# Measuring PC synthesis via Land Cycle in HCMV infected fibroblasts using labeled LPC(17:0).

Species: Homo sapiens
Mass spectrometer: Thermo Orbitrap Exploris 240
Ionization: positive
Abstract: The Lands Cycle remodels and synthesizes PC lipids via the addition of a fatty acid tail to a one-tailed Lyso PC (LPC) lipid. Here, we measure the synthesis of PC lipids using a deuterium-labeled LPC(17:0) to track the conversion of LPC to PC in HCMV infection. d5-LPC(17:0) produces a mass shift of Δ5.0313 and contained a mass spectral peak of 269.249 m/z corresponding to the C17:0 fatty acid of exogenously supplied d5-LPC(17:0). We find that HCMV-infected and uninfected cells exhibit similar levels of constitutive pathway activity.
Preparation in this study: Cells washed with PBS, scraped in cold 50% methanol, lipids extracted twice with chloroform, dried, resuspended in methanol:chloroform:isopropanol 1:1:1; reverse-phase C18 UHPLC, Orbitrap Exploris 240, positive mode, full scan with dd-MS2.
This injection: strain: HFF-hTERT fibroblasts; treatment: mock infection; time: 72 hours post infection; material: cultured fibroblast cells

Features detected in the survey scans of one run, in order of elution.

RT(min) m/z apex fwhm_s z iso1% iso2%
26.61 704.5145 8.4e4 10 1 38 -
26.61 309.2060 6.8e4 22 - - -
26.63 572.4365 1.9e5 15 1 35 -
26.63 616.4626 1.7e5 14 1 27 -
26.63 674.5042 1.2e5 16 - - -
26.63 371.1626 7.6e4 8 - - -
26.63 587.4555 6.4e4 11 - - -
26.63 617.3842 5.9e4 9 2 63 -
26.63 804.4883 5.6e4 15 1 58 -
26.64 526.3161 1.9e5 16 1 44 -
26.64 471.2140 1.4e5 17 1 31 -
26.64 251.1641 9.1e4 30 - - -
26.64 440.3581 8.3e4 15 - - -
26.64 562.4098 7.7e4 12 1 41 -
26.64 760.4619 5.4e4 11 - - -
26.65 531.2715 1.1e5 16 - - -
26.67 484.3842 1.4e5 12 1 23 -
26.67 642.3421 1.2e5 16 1 64 -
26.67 574.3160 8.3e4 12 - - -
26.67 718.5304 7.6e4 12 - - -
26.67 514.3948 5.8e4 21 - - -
26.67 330.3365 5.4e4 8 - - -
26.68 630.4783 1.7e5 14 1 42 -
26.68 498.3998 1.4e5 16 - - -
26.68 399.2505 1.4e5 12 - - -
26.68 556.4415 1.1e5 12 - - -
26.68 550.3525 8.4e4 23 - - -
26.70 586.4522 1.9e5 12 - - -
26.70 542.4261 1.9e5 14 1 36 -
26.71 702.3993 1.2e5 12 1 52 -
26.71 864.5239 6.7e4 13 - - -
26.72 258.2700 7.4e4 7 - - -
26.72 762.4565 7.4e4 9 1 72 -
26.72 335.2791 7.1e4 13 - - -
26.72 414.2639 6.4e4 12 - - -
26.72 644.4940 6.1e4 14 - - -
26.72 767.4119 6.0e4 8 - - -
26.72 707.3547 5.9e4 9 1 65 -
26.72 538.3161 5.3e4 20 - - -
26.74 908.5501 7.2e4 12 1 72 -
26.74 349.2947 5.6e4 17 - - -
26.75 600.4678 8.1e4 13 1 35 -
26.75 952.5768 6.4e4 10 1 75 -
26.76 358.3679 2.0e5 13 1 17 -
26.76 403.2326 1.3e5 16 - - -
26.76 425.2144 1.2e5 17 1 35 -
26.76 454.3737 1.0e5 16 - - -
26.76 702.5355 7.9e4 10 1 39 -
26.76 504.3528 7.5e4 10 - - -
26.76 468.3893 7.3e4 9 - - -
26.76 576.4173 6.0e4 8 - - -
26.78 658.5095 8.8e4 16 1 47 -
26.78 512.4155 7.6e4 18 1 36 -
26.78 419.2345 7.0e4 10 - - -
26.78 490.3161 6.4e4 13 - - -
26.78 228.2322 5.9e4 26 - - -
26.79 500.3944 2.2e5 13 1 38 -
26.79 475.2970 2.2e5 10 1 24 -
26.79 526.4312 1.4e5 19 1 41 -
26.79 497.2790 1.2e5 10 - - -
26.79 251.0467 1.1e5 20 - - -
26.79 492.3236 9.8e4 12 1 26 -
26.81 570.4572 1.6e5 14 1 37 -
26.81 377.2152 1.1e5 86 - - -
26.81 410.3475 8.5e4 20 - - -
26.81 519.2608 7.2e4 11 - - -
26.81 820.4981 6.0e4 11 1 69 -
26.81 363.1719 5.9e4 9 - - -
26.82 614.4833 1.5e5 13 - - -
26.82 396.3472 6.0e4 19 - - -
26.83 482.4050 1.2e5 15 1 26 -
26.83 420.3319 5.8e4 17 - - -
26.85 672.5251 1.0e5 10 1 31 -
26.85 430.3890 8.7e4 12 - - -
26.85 469.2195 5.5e4 84 - - -
26.87 438.3788 9.6e4 17 - - -
26.89 584.4729 1.1e5 12 1 56 -
26.89 628.4989 1.0e5 12 - - -
26.89 306.2766 8.0e4 10 - - -
26.90 540.4468 1.5e5 12 1 31 -
26.93 496.4206 9.9e4 15 1 38 -
26.93 732.5532 5.9e4 36 - - -
26.93 791.5616 5.5e4 58 - - -
26.94 622.5148 1.1e5 6 1 51 -
26.97 376.2118 4.1e5 89 - - -
26.97 452.3944 1.0e5 7 1 20 -
26.97 762.2164 5.7e4 5 - - -
26.98 258.2701 2.1e5 20 - - -
26.98 628.1942 6.8e4 5 - - -
27.00 278.2453 5.0e5 19 1 17 -
27.00 286.3014 8.5e4 10 - - -
27.01 353.2661 2.1e5 14 1 25 -
27.01 790.5583 1.0e5 65 - - -
27.02 394.2224 4.3e5 89 1 26 -
27.02 313.2736 1.6e5 16 1 28 -
27.02 270.2790 7.6e4 15 - - -
27.02 372.3472 7.3e4 21 - - -
27.04 398.3628 4.9e5 15 1 24 -
27.04 511.5195 1.3e5 16 - - -
27.04 420.3447 1.2e5 14 1 30 -
